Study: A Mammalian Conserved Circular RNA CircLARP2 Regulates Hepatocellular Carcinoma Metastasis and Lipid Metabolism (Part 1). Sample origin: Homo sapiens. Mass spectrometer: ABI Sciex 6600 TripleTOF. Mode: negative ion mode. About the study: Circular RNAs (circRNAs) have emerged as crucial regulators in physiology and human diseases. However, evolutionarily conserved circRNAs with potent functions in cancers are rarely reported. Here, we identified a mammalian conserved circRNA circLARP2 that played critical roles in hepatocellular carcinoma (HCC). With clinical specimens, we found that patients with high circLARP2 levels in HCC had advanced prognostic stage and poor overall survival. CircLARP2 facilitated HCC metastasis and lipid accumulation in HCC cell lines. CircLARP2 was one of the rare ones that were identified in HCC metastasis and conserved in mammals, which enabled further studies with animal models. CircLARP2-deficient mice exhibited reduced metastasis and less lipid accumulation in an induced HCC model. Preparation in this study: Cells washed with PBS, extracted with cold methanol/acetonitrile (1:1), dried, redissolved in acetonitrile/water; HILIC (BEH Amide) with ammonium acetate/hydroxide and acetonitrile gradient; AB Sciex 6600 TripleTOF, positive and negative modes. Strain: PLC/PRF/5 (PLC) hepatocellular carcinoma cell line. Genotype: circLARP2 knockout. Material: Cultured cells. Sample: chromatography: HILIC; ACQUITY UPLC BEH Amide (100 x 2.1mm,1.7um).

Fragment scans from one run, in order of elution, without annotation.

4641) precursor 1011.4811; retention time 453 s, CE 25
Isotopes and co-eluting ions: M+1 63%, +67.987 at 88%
Vs (70-100%): 417.0150 | S (30-70%): 301.9036 480.1767 828.4910

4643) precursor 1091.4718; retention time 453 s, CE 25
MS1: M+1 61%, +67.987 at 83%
Vs (70-100%): 281.2492 | S (30-70%): 174.9568 369.7580 85.9207

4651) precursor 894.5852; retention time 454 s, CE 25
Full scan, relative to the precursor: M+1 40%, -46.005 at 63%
Vs (70-100%): 848.5739 | S (30-70%): 112.9854 313.0234 406.1349 146.0297 83.8736 153.1602

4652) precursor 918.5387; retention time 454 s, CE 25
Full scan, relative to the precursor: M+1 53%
Vs (70-100%): 112.9850 | S (30-70%): 174.9557 416.1666 283.7415

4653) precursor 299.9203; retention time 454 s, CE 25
Vs (70-100%): 187.9420 | S (30-70%): 140.3769 165.7703 136.7304 148.7743

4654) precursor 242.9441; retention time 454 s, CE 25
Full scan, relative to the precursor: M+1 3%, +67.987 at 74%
Vs (70-100%): 174.9559 | M (10-30%): 146.9608

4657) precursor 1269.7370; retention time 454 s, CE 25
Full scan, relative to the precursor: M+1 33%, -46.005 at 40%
Vs (70-100%): 938.9022 113.0243 262.1187 280.2886 | S (30-70%): 187.9258

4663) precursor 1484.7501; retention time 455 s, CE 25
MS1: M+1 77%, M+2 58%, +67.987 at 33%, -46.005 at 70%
Vs (70-100%): 1207.2025 1327.4358 464.2220 157.1872 148.9786 165.1538

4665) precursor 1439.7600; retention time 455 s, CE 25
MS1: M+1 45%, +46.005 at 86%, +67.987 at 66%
Vs (70-100%): 290.0901 87.0083 | S (30-70%): 754.3909 141.1626 191.9986 86.1151

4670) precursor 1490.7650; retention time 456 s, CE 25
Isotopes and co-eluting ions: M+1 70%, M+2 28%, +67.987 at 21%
Vs (70-100%): 290.0894 | S (30-70%): 1354.7892 87.0078 | M (10-30%): 215.2495 89.0236 312.0710 101.0236 113.0237 215.2689 1247.9303 142.0510 | W (0-10%): 201.7916 373.7758 125.9577

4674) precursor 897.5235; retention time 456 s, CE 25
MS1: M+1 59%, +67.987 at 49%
Vs (70-100%): 112.9849 | W (0-10%): 474.2951 416.8424 176.1550

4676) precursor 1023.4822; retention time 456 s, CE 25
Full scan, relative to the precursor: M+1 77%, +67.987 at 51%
Vs (70-100%): 281.2502 819.5183 | S (30-70%): 327.2335 112.9849 | M (10-30%): 132.9348 102.9566 202.0168 399.2038

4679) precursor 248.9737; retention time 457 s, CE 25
Vs (70-100%): 248.9740 | S (30-70%): 112.9849 | W (0-10%): 180.9121 180.9243 180.9731 154.9736

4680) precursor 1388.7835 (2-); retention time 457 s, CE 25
Vs (70-100%): 290.0886 1354.7885 2253.5759 87.0080 | S (30-70%): 1766.9279 1351.5953 1736.5604 2566.7388 149.8631 720.4117 298.8359 79.8614 111.0826

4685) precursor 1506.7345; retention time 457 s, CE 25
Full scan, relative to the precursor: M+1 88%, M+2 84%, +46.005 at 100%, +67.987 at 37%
Vs (70-100%): 693.9208 340.2329 734.9874 573.0175 | S (30-70%): 291.5063 1044.8645 96.0792 224.8350 106.0830

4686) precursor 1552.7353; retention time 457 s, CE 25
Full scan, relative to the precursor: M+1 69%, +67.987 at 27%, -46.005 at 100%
Vs (70-100%): 99.4698 523.5519

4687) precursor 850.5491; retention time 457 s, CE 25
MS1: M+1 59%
Vs (70-100%): 281.2501 253.2182 171.1032 | S (30-70%): 201.1142 174.9564 255.2353 125.0970 | M (10-30%): 406.3111 96.9263 80.9981

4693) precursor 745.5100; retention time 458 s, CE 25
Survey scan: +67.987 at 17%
Vs (70-100%): 281.2498 253.2181 | M (10-30%): 745.5060 | W (0-10%): 301.9507 359.0423 485.3151 383.1877 170.0391 186.1928

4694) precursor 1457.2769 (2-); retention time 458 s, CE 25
Vs (70-100%): 1354.7731 650.3591 508.6989 184.2153 | S (30-70%): 170.8371

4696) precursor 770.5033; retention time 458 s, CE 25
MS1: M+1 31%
Vs (70-100%): 281.2499 | S (30-70%): 506.3287 279.2354 | M (10-30%): 304.2400 412.4020 130.8500

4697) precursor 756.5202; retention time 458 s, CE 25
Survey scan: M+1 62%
Vs (70-100%): 303.2343 | S (30-70%): 301.9503 696.5037 | M (10-30%): 279.2328 691.8572 683.5491 392.2582 | W (0-10%): 90.9902

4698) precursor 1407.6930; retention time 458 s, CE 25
Vs (70-100%): 217.9769 331.9802 134.9173 140.0445

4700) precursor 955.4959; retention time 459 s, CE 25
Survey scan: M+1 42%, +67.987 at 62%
Vs (70-100%): 281.2494 | S (30-70%): 819.5235 327.2335 | M (10-30%): 283.2448 301.9046 152.9957 728.5707 | W (0-10%): 80.9596 125.8369

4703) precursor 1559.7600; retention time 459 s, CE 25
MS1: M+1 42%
Vs (70-100%): 87.0082 | S (30-70%): 135.7396 131.2451 148.9328 84.5265 1253.9216 234.4945 81.6831 251.3685 75.8517

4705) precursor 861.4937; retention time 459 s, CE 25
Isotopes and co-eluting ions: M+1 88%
Vs (70-100%): 793.5055 255.2342 | S (30-70%): 327.2360 216.2122 112.9857 332.7304 118.9673 | M (10-30%): 211.8329 89.1108

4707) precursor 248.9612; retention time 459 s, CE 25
Vs (70-100%): 112.9849 | W (0-10%): 180.9096 180.9736 154.9730

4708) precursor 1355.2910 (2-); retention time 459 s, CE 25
Vs (70-100%): 290.0893 | S (30-70%): 87.0079 | M (10-30%): 1063.6951 291.0925 1064.6967 | W (0-10%): 101.0237 142.0504 113.0238 89.0237 100.0399 860.6140 126.0556 119.0345 143.0344 536.5096 202.0719 262.0938 861.6193 138.0556 83.0131 179.0563 170.0460 112.0394 698.5642 168.0665 161.0458 154.0507

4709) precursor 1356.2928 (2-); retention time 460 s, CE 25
Vs (70-100%): 290.0893 | S (30-70%): 87.0079 | M (10-30%): 291.0924 1064.6971 113.0237 | W (0-10%): 1065.7000 101.0236 142.0504 143.0346 89.0237 100.0393 126.0552 83.0129 861.6202 1063.6925 119.0344 292.0938 179.0559 202.0725 154.0506 112.0396 537.5115 170.0458 262.0940 138.0559 168.0660 536.5104 150.0557

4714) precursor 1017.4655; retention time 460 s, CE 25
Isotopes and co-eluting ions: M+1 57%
Vs (70-100%): 236.9511 575.2369 112.9849 | S (30-70%): 621.2228 298.3673 283.2509 664.0490 881.5352

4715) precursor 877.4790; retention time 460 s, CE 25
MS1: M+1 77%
Vs (70-100%): 281.2498 | S (30-70%): 327.2336 819.5242 | M (10-30%): 695.1832 160.8434

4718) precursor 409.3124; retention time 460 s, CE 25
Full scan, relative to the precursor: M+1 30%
Vs (70-100%): 409.3127

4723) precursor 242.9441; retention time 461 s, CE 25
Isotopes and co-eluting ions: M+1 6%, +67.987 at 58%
Vs (70-100%): 174.9559 | M (10-30%): 146.9608

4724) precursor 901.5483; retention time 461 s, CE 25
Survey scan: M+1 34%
Vs (70-100%): 901.5402 | S (30-70%): 241.0127 | M (10-30%): 78.9575 897.5972 180.9477

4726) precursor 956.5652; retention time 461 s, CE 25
Vs (70-100%): 956.5622 | S (30-70%): 820.5251 281.2488 | M (10-30%): 215.1869 282.2518 283.2445 327.2339 713.3392 112.8783 136.0513 100.1225

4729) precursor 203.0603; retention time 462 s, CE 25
Vs (70-100%): 161.0129 | M (10-30%): 203.0609 | W (0-10%): 118.9661 114.9378 156.9990 158.9970 115.9198 201.0432 184.9489 175.0667

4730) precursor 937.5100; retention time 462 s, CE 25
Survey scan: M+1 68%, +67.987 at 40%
Vs (70-100%): 869.5250 | M (10-30%): 241.0119 403.2313 112.9851 511.9817 79.9380 186.9152 137.0552

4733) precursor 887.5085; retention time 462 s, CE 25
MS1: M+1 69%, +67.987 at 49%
Vs (70-100%): 281.2496 819.5208 | S (30-70%): 327.2338 | M (10-30%): 283.2439 | W (0-10%): 152.9939 622.1995 229.1964 509.2835 578.0565 304.3385 87.0273 229.1696

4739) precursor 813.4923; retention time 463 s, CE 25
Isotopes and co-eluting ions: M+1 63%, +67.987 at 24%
Vs (70-100%): 253.2183 281.2498 | S (30-70%): 745.5052 | W (0-10%): 406.3011 88.9395

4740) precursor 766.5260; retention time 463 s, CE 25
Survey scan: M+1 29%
Vs (70-100%): 243.1967 | S (30-70%): 301.9511 706.5138 271.2292 255.2338 215.9972 | M (10-30%): 279.1717 307.0805 161.1505

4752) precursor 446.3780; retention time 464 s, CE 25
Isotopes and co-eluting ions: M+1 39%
Vs (70-100%): 446.3784 | M (10-30%): 174.9560 | W (0-10%): 242.9442 301.9510 352.1500

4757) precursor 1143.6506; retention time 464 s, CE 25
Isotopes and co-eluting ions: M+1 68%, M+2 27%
Vs (70-100%): 1143.6505 | W (0-10%): 940.5847 112.9848 256.7870 562.4609 96.9591

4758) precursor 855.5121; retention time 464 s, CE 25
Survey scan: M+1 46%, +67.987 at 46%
Vs (70-100%): 112.9850 | W (0-10%): 180.9735 659.5159 301.9018 161.0332 161.0190

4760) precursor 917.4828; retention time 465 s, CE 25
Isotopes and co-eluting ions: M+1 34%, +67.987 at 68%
Vs (70-100%): 174.9561 | M (10-30%): 242.9449 | W (0-10%): 146.9610 301.9502 365.1267 357.0758

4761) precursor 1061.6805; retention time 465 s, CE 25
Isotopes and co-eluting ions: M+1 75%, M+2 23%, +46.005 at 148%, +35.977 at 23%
Vs (70-100%): 1061.6847 | S (30-70%): 101.0238 89.0236 858.5937 119.0341 | M (10-30%): 113.0240 161.0451 262.0938 534.4943 112.9849 179.0554 255.2389 1019.9153 304.1046 202.0721 143.0341 417.9565 241.7325 393.7554 94.1235 239.0685 100.0396

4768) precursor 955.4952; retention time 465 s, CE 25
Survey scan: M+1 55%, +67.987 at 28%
Vs (70-100%): 819.5219 281.2489 | S (30-70%): 327.2336 | M (10-30%): 283.2473 134.9613 148.9998

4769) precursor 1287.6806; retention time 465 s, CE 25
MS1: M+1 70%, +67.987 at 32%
Vs (70-100%): 290.0897 | S (30-70%): 87.0082 312.0729 178.9513 1173.6747 158.1701 241.0848 572.7352 211.2213 | M (10-30%): 301.9544

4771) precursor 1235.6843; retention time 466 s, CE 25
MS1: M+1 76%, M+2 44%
Vs (70-100%): 306.0842 | S (30-70%): 328.0667 967.0245 1151.6813 955.1862

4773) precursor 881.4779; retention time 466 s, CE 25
Vs (70-100%): 241.0126 | S (30-70%): 303.2330 279.2340 281.2492 152.9954 253.2176 | M (10-30%): 301.9460 415.2293 223.0029 577.2824 327.2348 332.9154 78.9575 642.8282 348.3572 517.8884 553.4774 122.0309 97.8905

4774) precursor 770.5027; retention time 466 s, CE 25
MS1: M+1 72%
Vs (70-100%): 281.2494 | S (30-70%): 255.2333 506.3263 479.3826 157.0761

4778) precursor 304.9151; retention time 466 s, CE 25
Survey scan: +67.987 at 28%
Vs (70-100%): 174.9559 | M (10-30%): 146.9606 | W (0-10%): 304.9139

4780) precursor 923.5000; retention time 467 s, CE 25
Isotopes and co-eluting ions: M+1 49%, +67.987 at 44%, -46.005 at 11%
Vs (70-100%): 112.9850 | M (10-30%): 180.9736 | W (0-10%): 248.9606 767.3965
